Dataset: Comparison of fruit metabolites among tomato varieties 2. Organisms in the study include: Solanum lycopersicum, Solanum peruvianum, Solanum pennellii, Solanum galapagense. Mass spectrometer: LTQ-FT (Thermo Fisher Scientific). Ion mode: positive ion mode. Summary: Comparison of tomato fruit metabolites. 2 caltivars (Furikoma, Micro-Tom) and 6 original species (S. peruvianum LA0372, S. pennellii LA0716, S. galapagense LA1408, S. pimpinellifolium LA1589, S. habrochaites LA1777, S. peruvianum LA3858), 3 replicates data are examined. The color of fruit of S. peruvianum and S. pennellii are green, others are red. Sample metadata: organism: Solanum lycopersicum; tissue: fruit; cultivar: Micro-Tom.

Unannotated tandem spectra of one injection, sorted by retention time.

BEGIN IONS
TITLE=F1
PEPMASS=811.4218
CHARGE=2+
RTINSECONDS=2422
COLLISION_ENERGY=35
538.263 27
666.321 142
680.398 593
681.321 48
723.042 116
728.183 55
736.316 120
737.003 999
738.001 45
788.400 212
789.235 39
793.672 100
794.661 29
802.075 49
995.515 39
1065.372 31
1066.434 70
1164.539 75
1165.509 232
1166.645 59
1221.563 33
1222.538 72
END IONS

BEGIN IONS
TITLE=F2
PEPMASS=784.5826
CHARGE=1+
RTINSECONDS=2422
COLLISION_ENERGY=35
312.067 161
349.151 128
387.314 174
503.300 253
504.177 265
520.300 86
524.687 126
527.619 76
558.912 120
599.540 389
601.226 112
625.236 347
625.869 166
643.479 999
672.778 70
711.120 124
725.356 296
732.596 95
741.492 200
748.490 126
766.449 802
767.506 87
END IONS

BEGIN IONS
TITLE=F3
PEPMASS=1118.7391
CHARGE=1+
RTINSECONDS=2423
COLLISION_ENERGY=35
490.107 263
502.029 520
595.446 272
610.312 91
802.230 153
836.873 999
838.212 71
938.318 398
956.006 475
961.101 142
971.949 184
1012.984 132
1069.079 610
END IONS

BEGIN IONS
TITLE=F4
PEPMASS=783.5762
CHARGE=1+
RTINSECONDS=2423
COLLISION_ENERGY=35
311.128 52
385.380 90
471.417 30
502.338 999
503.470 642
520.306 806
521.340 55
553.629 62
599.229 54
600.429 131
616.240 138
618.853 53
628.482 43
685.700 36
694.587 60
699.559 368
701.847 68
735.442 109
736.725 73
740.477 48
746.533 25
765.375 90
END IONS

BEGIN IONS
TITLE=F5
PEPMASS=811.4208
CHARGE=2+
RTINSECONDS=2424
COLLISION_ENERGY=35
666.201 174
666.902 40
680.201 525
680.980 164
722.777 117
723.492 58
727.776 41
736.723 999
737.436 429
788.523 188
793.341 61
794.228 30
801.847 32
995.399 46
1065.416 36
1066.527 74
1164.533 99
1165.530 233
1166.564 44
1221.524 41
1222.483 77
1223.464 44
END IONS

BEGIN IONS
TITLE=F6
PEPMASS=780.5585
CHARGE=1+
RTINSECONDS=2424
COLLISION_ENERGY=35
443.451 348
452.881 240
467.141 182
500.327 794
502.538 473
518.373 380
520.370 897
548.362 363
568.059 135
597.683 392
603.429 141
635.256 412
653.633 175
659.201 223
678.169 158
682.641 146
697.361 441
721.271 340
730.484 196
736.392 997
754.461 193
762.233 999
END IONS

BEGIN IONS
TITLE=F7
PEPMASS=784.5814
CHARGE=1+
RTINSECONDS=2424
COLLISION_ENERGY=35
257.231 75
387.376 235
443.400 67
445.237 67
485.584 69
490.279 68
502.458 430
504.311 114
521.507 305
553.144 201
558.428 119
599.474 114
604.510 65
618.126 130
625.519 68
643.494 999
645.350 100
702.471 71
748.270 192
752.386 122
761.580 71
766.335 593
END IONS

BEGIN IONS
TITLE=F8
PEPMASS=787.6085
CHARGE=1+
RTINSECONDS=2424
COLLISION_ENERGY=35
440.313 170
496.166 221
501.482 141
504.195 364
505.702 471
510.346 141
523.280 231
525.689 131
543.488 303
553.324 360
600.195 151
602.538 841
646.303 494
675.619 205
689.527 223
692.421 132
701.196 149
710.649 133
737.338 149
738.911 136
744.395 167
769.337 999
END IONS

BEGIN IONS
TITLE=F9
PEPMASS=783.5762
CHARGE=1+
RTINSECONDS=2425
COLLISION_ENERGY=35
278.318 209
305.245 109
351.322 116
375.456 135
413.159 93
427.324 141
446.057 120
473.993 121
482.288 317
502.238 744
503.187 465
520.152 999
521.187 758
528.444 98
553.409 158
554.537 368
559.186 610
559.847 87
600.453 396
601.120 194
642.616 87
765.356 309
END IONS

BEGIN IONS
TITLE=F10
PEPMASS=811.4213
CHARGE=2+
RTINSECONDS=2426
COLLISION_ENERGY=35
666.410 116
680.392 587
681.451 41
722.829 117
723.436 47
727.977 49
736.932 999
737.911 76
788.511 187
789.537 28
793.832 80
801.975 35
994.601 27
1065.292 21
1066.409 69
1067.493 24
1164.524 54
1165.485 160
1166.498 61
1221.500 26
1222.598 83
1223.632 31
END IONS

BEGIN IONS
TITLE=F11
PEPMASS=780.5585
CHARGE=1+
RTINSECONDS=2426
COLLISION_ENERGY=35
309.192 430
453.321 277
467.176 263
469.213 340
500.295 999
502.255 422
517.903 581
545.157 225
549.432 299
551.273 371
561.520 247
564.431 223
597.633 832
618.833 869
668.245 198
682.609 893
697.433 482
718.513 332
721.105 412
736.199 862
762.361 492
763.288 195
END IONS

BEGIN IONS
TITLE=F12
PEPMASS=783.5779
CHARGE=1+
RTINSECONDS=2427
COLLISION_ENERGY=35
378.450 310
445.917 113
471.824 411
502.419 999
503.214 416
516.754 280
520.492 739
521.632 215
523.504 191
572.249 84
600.773 113
642.566 226
657.916 530
662.450 151
683.206 366
694.436 251
695.057 409
696.659 222
702.987 86
765.391 242
766.182 417
END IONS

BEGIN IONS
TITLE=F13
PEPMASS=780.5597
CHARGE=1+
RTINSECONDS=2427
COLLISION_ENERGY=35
485.907 179
500.539 999
502.352 410
518.383 297
520.235 340
597.392 160
617.210 246
618.546 248
646.257 145
661.910 363
668.006 162
682.614 144
697.330 148
698.606 239
706.064 177
718.442 250
721.478 214
730.581 184
744.529 157
756.733 163
762.207 992
763.071 301
END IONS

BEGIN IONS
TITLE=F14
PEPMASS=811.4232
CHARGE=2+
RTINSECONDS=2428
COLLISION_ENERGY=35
308.241 37
666.144 116
667.040 56
680.225 473
680.975 161
722.794 105
723.495 64
728.147 58
736.799 999
737.456 344
788.288 140
789.078 97
793.733 97
995.327 36
1065.531 48
1066.520 66
1067.588 33
1164.538 70
1165.562 204
1166.615 79
1222.561 89
1223.613 31
END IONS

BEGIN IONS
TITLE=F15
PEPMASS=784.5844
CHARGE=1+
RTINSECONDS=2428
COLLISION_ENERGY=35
387.373 78
388.775 127
474.564 51
500.394 50
502.488 130
503.450 173
504.552 177
521.585 57
559.117 49
571.706 111
599.303 78
613.856 131
625.416 51
628.428 45
643.445 999
663.814 43
721.481 98
722.219 47
727.788 51
741.335 77
766.122 391
766.851 75
END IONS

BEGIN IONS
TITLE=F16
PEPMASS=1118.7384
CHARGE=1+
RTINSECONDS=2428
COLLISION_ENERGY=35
374.443 306
437.995 327
511.229 174
644.158 478
679.275 999
680.627 149
732.510 348
758.776 158
764.188 369
782.417 475
791.372 815
793.221 361
838.193 666
845.670 100
953.211 421
1082.271 419
END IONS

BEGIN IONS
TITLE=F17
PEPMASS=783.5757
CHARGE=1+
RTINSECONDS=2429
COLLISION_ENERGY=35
317.381 296
393.033 235
444.252 219
457.293 110
500.324 376
502.374 961
503.396 999
504.678 520
520.251 259
521.211 825
560.384 200
571.228 203
612.119 73
615.323 481
624.320 116
659.775 171
683.903 147
685.657 127
694.491 190
731.506 440
733.810 133
739.808 152
END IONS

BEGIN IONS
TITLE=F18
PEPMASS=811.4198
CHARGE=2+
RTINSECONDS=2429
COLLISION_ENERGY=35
666.179 128
666.942 38
680.354 559
681.457 44
723.016 162
728.197 52
736.799 999
737.557 329
780.447 27
788.445 200
793.664 89
794.575 35
802.059 32
994.601 22
995.498 37
1065.317 51
1066.480 98
1164.656 85
1165.544 162
1166.517 62
1222.490 86
1359.677 22
END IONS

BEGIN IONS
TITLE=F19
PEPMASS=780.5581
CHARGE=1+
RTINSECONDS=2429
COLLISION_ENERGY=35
326.042 84
455.488 126
500.213 999
502.411 540
507.455 141
518.603 288
520.149 431
590.371 142
597.641 425
612.734 207
623.092 90
642.225 225
657.388 91
676.411 94
682.840 116
697.420 321
706.183 346
721.374 243
736.193 256
744.269 188
761.814 121
762.438 152
END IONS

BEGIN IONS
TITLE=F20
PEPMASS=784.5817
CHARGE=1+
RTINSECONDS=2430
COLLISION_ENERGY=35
318.238 81
406.416 97
502.362 379
503.311 233
504.494 319
518.107 105
520.500 237
521.341 130
522.181 135
531.529 65
553.812 158
559.456 96
572.358 68
589.281 209
600.770 59
601.502 61
611.418 80
643.510 999
671.632 261
686.325 106
700.531 175
766.375 395
END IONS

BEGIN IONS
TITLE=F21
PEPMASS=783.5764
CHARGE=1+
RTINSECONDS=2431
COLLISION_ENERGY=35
337.274 103
402.337 83
416.164 244
467.925 65
481.197 59
502.458 487
503.384 999
520.492 816
521.427 414
546.732 84
572.335 74
598.352 175
599.346 225
600.399 201
606.848 109
644.561 72
671.723 83
683.150 112
710.284 77
755.634 114
765.428 336
END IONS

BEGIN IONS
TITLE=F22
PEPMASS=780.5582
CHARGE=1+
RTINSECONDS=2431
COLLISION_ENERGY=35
470.201 521
485.412 794
502.288 973
505.947 315
508.427 408
518.497 999
520.352 813
548.337 624
585.675 356
597.409 657
618.609 357
671.495 836
675.172 321
679.658 261
680.494 404
682.392 603
684.735 270
698.838 732
706.823 365
736.870 343
744.795 314
762.516 682
END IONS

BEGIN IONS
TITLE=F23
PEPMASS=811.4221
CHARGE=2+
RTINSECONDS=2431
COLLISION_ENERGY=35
308.188 42
666.201 138
667.088 37
680.211 488
680.976 139
722.854 145
723.600 40
728.066 67
736.787 999
737.457 332
788.551 258
793.324 54
794.119 80
994.403 26
995.499 33
1065.462 37
1066.482 86
1164.535 75
1165.543 173
1166.547 60
1221.465 38
1222.518 84
END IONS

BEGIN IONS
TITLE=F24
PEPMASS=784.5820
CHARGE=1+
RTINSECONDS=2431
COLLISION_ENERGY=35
387.342 126
405.260 180
502.304 386
503.279 237
503.887 258
504.511 296
506.541 86
521.328 160
522.253 246
571.540 85
599.471 222
620.013 116
632.038 104
643.022 120
643.723 999
664.396 85
686.438 165
722.255 112
726.571 193
765.650 79
766.544 293
768.403 229
END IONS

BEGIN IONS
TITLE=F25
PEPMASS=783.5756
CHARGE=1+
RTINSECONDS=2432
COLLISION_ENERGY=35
358.042 93
391.120 59
458.160 71
489.307 42
502.143 999
520.455 201
521.291 309
527.326 94
559.001 229
572.404 129
598.617 140
599.539 68
600.365 174
607.442 46
611.630 141
633.641 94
642.388 192
685.461 168
719.130 125
724.564 55
737.870 90
765.372 382
END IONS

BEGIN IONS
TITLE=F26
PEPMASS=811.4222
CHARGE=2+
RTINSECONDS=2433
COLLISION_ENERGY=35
665.857 33
666.508 101
679.839 88
680.512 476
681.387 51
723.060 135
728.191 59
736.838 999
737.552 247
788.455 233
789.535 29
793.626 71
794.540 28
801.994 54
1065.408 33
1066.436 62
1164.549 84
1165.501 171
1166.416 53
1221.549 35
1222.473 59
1223.582 34
END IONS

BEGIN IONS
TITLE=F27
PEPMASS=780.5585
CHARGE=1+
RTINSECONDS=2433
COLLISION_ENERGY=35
368.283 124
447.098 168
469.361 124
500.422 348
502.460 999
518.433 315
520.592 320
540.577 181
566.434 176
582.311 174
597.495 401
604.375 180
617.659 412
659.248 237
681.954 144
691.801 263
697.530 702
718.672 181
721.295 480
744.546 313
758.559 126
762.478 564
END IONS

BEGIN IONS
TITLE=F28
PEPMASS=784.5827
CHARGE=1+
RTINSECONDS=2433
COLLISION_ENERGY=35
387.161 92
469.286 47
502.265 50
503.419 130
504.479 114
521.496 55
522.138 155
573.418 53
583.576 63
586.432 38
599.584 140
612.466 40
623.779 56
630.102 42
632.041 43
641.507 43
643.416 999
671.007 108
748.641 123
751.832 44
766.466 138
774.717 136
END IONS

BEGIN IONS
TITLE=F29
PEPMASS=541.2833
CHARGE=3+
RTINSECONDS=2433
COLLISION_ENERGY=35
491.414 131
497.884 41
509.659 70
525.563 61
680.000 39
736.503 999
END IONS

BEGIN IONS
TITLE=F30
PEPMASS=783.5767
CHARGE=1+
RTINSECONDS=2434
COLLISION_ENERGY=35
308.191 119
317.298 264
425.428 100
447.405 284
487.217 160
502.355 985
503.574 999
520.311 861
521.276 284
544.021 189
573.455 204
577.274 174
599.458 169
600.457 129
642.485 411
670.950 134
685.109 229
694.212 165
707.301 229
721.780 227
765.732 916
774.036 324
END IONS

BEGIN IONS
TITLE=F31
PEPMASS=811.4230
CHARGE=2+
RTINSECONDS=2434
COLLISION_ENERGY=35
666.127 114
667.042 55
680.195 627
680.927 226
722.807 111
723.584 53
728.067 71
736.792 999
737.475 446
788.364 161
789.020 76
793.823 109
802.086 50
994.301 33
995.439 31
1065.516 49
1066.493 78
1164.404 74
1165.481 206
1166.424 69
1221.497 35
1222.485 76
END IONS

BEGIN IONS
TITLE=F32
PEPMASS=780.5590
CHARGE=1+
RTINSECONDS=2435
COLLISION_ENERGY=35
240.138 118
379.437 149
431.092 259
455.275 184
483.491 139
500.506 947
502.431 999
520.411 696
554.693 311
597.473 154
618.350 335
621.488 145
622.339 239
634.569 254
659.354 145
697.290 658
700.414 391
721.235 338
724.688 266
745.572 189
762.224 386
763.200 408
END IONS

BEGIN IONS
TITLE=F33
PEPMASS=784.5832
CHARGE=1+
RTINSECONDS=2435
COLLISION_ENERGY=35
387.211 100
500.660 152
502.203 184
503.349 297
504.399 403
506.203 169
521.101 108
522.204 200
546.543 215
575.436 125
599.323 218
643.471 999
646.372 124
660.815 111
667.472 126
701.927 107
705.001 80
733.106 80
748.542 118
752.543 114
756.663 92
766.399 260
END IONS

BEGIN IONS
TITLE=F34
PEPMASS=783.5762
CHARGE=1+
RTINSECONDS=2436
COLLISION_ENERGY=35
233.220 53
341.175 48
501.230 85
502.291 478
503.376 999
520.305 419
521.193 45
557.364 95
559.599 27
599.446 74
600.446 87
624.857 183
627.082 61
631.195 66
642.540 180
657.147 197
699.119 79
714.540 109
727.698 37
728.817 157
765.054 67
END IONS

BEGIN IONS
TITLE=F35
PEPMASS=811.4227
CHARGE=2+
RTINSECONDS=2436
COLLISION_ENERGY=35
308.289 21
665.782 32
666.466 90
680.422 455
681.494 23
722.805 108
723.580 39
736.927 999
737.853 67
788.335 114
789.025 86
793.637 74
802.175 38
995.390 36
1065.483 28
1066.508 60
1164.495 73
1165.560 142
1166.664 54
1221.516 25
1222.544 53
END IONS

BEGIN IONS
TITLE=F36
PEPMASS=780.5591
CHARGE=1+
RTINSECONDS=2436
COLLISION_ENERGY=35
271.213 106
424.456 135
455.410 354
457.040 204
485.273 220
500.328 999
502.407 383
518.291 480
520.320 500
532.121 126
548.381 383
630.209 172
639.402 274
665.082 116
680.188 159
682.599 88
690.953 159
697.406 333
724.294 93
730.346 98
736.260 745
762.470 474
END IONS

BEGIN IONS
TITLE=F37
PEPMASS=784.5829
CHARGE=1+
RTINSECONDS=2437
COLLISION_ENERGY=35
306.269 77
479.960 94
502.493 509
503.248 117
504.367 104
510.412 87
520.426 220
521.281 98
522.371 318
575.638 208
599.483 132
612.644 91
618.374 133
622.386 254
625.366 271
629.555 75
643.385 999
678.627 92
708.235 96
741.225 93
766.535 779
767.700 113
END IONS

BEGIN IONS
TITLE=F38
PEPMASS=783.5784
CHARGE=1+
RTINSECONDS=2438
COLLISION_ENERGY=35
407.316 115
431.464 37
462.651 90
481.148 63
502.500 959
503.351 999
505.345 108
520.238 674
521.480 663
553.518 660
593.564 161
598.143 63
599.770 511
613.482 52
642.223 52
650.115 112
655.568 446
719.484 247
724.374 149
749.392 82
763.281 71
767.464 57
END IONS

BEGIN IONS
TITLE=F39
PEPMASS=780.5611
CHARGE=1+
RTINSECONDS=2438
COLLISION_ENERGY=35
253.144 161
307.121 205
309.338 249
457.363 161
486.339 184
496.285 166
500.550 999
502.440 760
520.467 697
531.002 173
585.198 245
618.660 163
635.382 236
639.210 316
655.139 211
662.576 222
664.074 286
677.154 191
682.406 601
703.817 226
744.447 407
762.291 526
END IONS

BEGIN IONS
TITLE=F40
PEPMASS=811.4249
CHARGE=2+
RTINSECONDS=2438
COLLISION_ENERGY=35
666.201 174
666.920 50
680.196 567
681.015 164
722.845 122
727.785 51
728.462 31
736.770 999
737.567 342
780.192 31
788.558 219
793.657 118
794.582 41
802.304 35
995.520 37
1065.416 36
1066.528 72
1164.709 88
1165.629 173
1166.698 44
1221.507 27
1222.501 82
END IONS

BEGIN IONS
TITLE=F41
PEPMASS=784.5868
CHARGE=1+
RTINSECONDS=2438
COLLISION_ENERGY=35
301.190 131
303.702 88
317.109 82
369.292 88
387.208 236
502.371 480
503.388 119
504.468 260
520.426 222
521.382 125
522.196 148
544.147 88
559.928 97
599.360 135
607.736 110
612.323 253
625.268 342
643.458 999
650.422 123
684.266 135
749.764 154
766.490 913
END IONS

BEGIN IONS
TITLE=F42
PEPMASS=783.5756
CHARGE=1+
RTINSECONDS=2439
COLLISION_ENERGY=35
388.157 119
443.324 60
487.331 226
502.340 999
503.488 867
520.078 625
521.169 996
521.785 100
556.642 108
572.064 218
591.318 130
599.888 431
609.176 70
642.430 576
654.197 127
671.702 80
685.305 172
751.497 107
758.453 165
764.995 186
END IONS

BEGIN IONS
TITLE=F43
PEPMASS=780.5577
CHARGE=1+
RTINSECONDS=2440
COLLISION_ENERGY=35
305.132 290
405.681 278
472.463 290
500.273 999
502.332 700
510.526 299
518.502 742
520.484 437
521.218 325
548.470 582
559.272 633
590.526 779
597.529 282
618.483 653
638.887 362
676.222 361
682.152 468
697.375 896
721.313 394
736.229 347
744.625 261
752.457 632
END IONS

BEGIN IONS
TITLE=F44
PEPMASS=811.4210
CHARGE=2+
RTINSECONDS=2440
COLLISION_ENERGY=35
665.820 24
666.461 135
680.425 607
722.820 99
723.444 47
728.017 38
736.490 237
737.161 999
788.325 141
789.094 101
793.592 106
802.092 26
995.462 36
1065.399 35
1066.329 71
1067.481 30
1164.487 81
1165.519 173
1166.579 53
1221.518 32
1222.508 84
1223.558 24
END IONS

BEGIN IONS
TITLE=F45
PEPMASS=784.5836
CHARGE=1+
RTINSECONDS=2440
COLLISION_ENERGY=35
272.009 59
334.342 76
351.324 54
387.204 278
502.523 196
503.400 245
504.333 251
520.238 54
521.046 90
522.483 87
528.242 57
553.228 180
556.095 96
598.652 78
599.527 95
629.605 46
643.383 999
687.841 125
728.556 56
756.573 225
766.080 320
766.757 50
END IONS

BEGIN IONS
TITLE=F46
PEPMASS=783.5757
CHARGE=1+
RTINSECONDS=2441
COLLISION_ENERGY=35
310.663 170
334.133 45
500.999 80
502.557 252
503.513 820
520.349 999
521.162 158
644.237 97
660.620 102
700.984 200
723.433 65
739.635 23
763.311 82
764.876 237
END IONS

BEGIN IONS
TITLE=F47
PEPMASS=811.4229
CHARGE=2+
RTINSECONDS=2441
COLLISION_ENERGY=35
308.294 31
665.720 38
666.500 184
680.253 479
681.072 172
722.823 125
723.509 48
727.721 36
728.394 40
736.769 999
737.579 345
788.563 220
793.350 52
794.093 89
994.498 38
1065.529 54
1066.448 65
1164.641 74
1165.558 181
1166.534 44
1221.618 38
1222.648 58
END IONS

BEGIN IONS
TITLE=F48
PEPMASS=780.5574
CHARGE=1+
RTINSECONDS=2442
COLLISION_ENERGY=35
309.294 179
337.945 145
448.440 135
457.367 174
470.136 304
486.278 130
500.411 463
502.371 580
520.355 704
600.711 415
608.737 130
639.104 177
677.316 145
682.528 410
692.435 200
697.434 632
702.219 406
718.730 488
721.671 176
736.488 454
741.457 144
762.338 999
END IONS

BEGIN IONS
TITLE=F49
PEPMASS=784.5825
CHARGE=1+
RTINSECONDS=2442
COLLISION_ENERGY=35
301.297 93
337.239 82
387.392 97
503.505 327
504.428 307
520.298 117
521.471 71
524.290 216
553.621 349
559.326 121
575.078 107
601.266 140
625.241 373
643.349 999
645.318 188
647.317 150
672.169 87
693.343 90
741.230 97
748.978 65
766.299 604
767.150 95
END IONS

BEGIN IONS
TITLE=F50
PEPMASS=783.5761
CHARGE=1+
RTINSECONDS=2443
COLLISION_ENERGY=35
444.393 224
460.135 283
502.521 999
503.432 738
504.811 54
520.242 801
521.152 227
600.002 60
671.623 59
685.223 90
714.238 64
739.449 71
761.136 84
765.571 24
END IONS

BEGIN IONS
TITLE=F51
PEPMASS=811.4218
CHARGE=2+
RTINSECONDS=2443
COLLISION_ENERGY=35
308.202 26
666.196 104
667.058 34
680.370 568
722.797 130
727.844 53
728.597 32
736.358 221
737.033 999
788.242 138
788.929 71
793.538 104
794.468 27
994.489 24
995.469 34
1065.454 40
1066.410 78
1164.478 87
1165.511 164
1166.499 45
1221.455 32
1222.517 69
END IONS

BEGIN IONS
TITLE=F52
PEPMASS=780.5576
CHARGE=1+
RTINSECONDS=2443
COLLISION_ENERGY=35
293.177 99
319.259 90
456.173 133
500.308 517
502.495 620
508.003 106
518.209 128
520.212 156
548.906 180
572.201 304
597.546 226
639.087 216
659.428 339
665.382 144
668.259 98
689.566 169
697.432 999
721.365 387
726.816 229
736.677 196
758.984 107
762.423 350
END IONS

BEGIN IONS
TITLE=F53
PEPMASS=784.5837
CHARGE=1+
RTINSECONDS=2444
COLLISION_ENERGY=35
270.968 82
387.391 97
449.103 89
502.410 179
504.360 821
520.560 253
522.473 168
553.542 144
599.327 91
622.568 99
626.545 88
642.994 322
643.599 999
686.337 121
688.722 94
702.490 185
711.117 116
741.288 130
748.326 156
759.375 86
766.027 409
766.692 125
END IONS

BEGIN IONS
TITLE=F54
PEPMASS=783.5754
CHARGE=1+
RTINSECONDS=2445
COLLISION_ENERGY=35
267.898 73
279.114 50
308.281 121
349.432 59
443.405 93
502.408 999
503.339 280
520.339 614
521.289 286
561.344 57
599.140 48
600.534 317
671.333 130
685.404 39
686.484 128
741.447 40
751.156 50
END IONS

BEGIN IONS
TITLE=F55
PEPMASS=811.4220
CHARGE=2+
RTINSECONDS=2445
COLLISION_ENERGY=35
666.444 113
679.934 116
680.601 514
722.932 111
727.387 27
736.436 199
737.052 999
737.897 56
788.315 141
789.031 80
793.554 78
801.931 31
995.465 37
1065.403 37
1066.413 57
1164.458 77
1165.474 144
1166.556 90
1221.494 29
1222.618 92
1223.743 34
1359.653 29
END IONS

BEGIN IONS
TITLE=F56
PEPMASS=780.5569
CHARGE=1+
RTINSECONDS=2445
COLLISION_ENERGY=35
457.315 178
468.240 204
500.206 999
502.843 599
509.297 143
516.362 157
520.135 670
548.748 127
556.252 701
562.329 289
569.506 281
576.301 203
608.604 274
618.358 522
626.248 143
668.239 189
677.351 476
682.385 156
701.683 269
721.529 604
736.437 476
762.611 520
END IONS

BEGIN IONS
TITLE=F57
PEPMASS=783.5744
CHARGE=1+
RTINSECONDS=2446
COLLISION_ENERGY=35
301.217 38
472.471 354
473.327 123
502.485 993
503.444 999
520.318 808
521.123 221
521.780 145
522.685 124
524.451 130
559.944 316
598.700 99
600.394 159
642.352 433
657.492 111
667.686 54
685.309 106
702.879 164
726.190 96
763.259 95
765.542 228
END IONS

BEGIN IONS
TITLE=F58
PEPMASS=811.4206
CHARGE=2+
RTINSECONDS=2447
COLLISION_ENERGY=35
665.774 33
666.485 126
680.381 644
681.306 33
722.828 109
723.527 46
728.032 73
736.542 389
737.146 999
788.321 167
789.100 92
793.556 123
801.794 34
994.456 36
995.470 36
1065.496 40
1066.524 71
1164.419 94
1165.454 200
1166.530 67
1222.574 72
1223.474 33
END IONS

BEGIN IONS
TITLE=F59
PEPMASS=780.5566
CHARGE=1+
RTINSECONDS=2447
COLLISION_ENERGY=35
307.215 175
363.069 101
441.187 135
457.428 230
479.291 376
485.396 129
500.217 999
502.307 287
506.349 147
516.975 112
520.348 782
549.236 215
639.813 290
664.308 127
682.464 186
697.146 145
697.748 178
721.330 150
722.677 162
736.265 178
743.811 226
762.313 808
END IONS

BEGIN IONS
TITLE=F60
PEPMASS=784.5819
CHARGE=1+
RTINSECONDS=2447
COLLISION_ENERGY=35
291.996 174
449.476 84
471.230 105
502.481 280
503.495 346
504.250 656
506.383 155
521.324 141
522.372 172
546.254 76
553.671 107
599.558 103
601.630 117
611.605 121
612.869 79
625.505 94
643.402 999
651.618 83
685.242 74
686.633 134
739.827 162
766.210 420
END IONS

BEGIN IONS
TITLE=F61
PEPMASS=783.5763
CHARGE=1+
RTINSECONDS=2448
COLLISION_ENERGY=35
449.798 83
453.097 139
454.316 113
498.124 48
502.493 860
503.554 999
518.694 136
520.414 670
521.486 215
572.477 42
584.603 63
598.863 263
608.411 57
621.478 93
624.424 121
641.413 104
642.456 158
731.503 122
739.400 134
765.358 406
END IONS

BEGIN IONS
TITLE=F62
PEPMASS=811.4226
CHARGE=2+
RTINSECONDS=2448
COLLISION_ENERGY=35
666.218 107
666.967 40
680.310 411
680.982 189
722.795 115
723.504 52
728.023 48
729.065 31
736.847 999
737.531 258
788.401 156
793.844 42
994.315 30
995.477 36
1065.392 46
1066.404 96
1067.418 30
1164.701 91
1165.670 149
1166.633 60
1222.515 61
1223.490 28
END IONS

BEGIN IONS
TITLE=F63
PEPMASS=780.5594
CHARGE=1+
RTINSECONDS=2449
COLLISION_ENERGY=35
446.531 323
464.743 400
468.671 197
500.118 267
518.453 360
520.251 999
548.060 415
597.519 196
608.961 443
630.247 263
651.220 209
664.079 223
677.428 285
688.473 216
697.583 846
698.277 273
721.232 249
736.300 196
744.220 535
749.464 296
756.536 221
762.643 344
END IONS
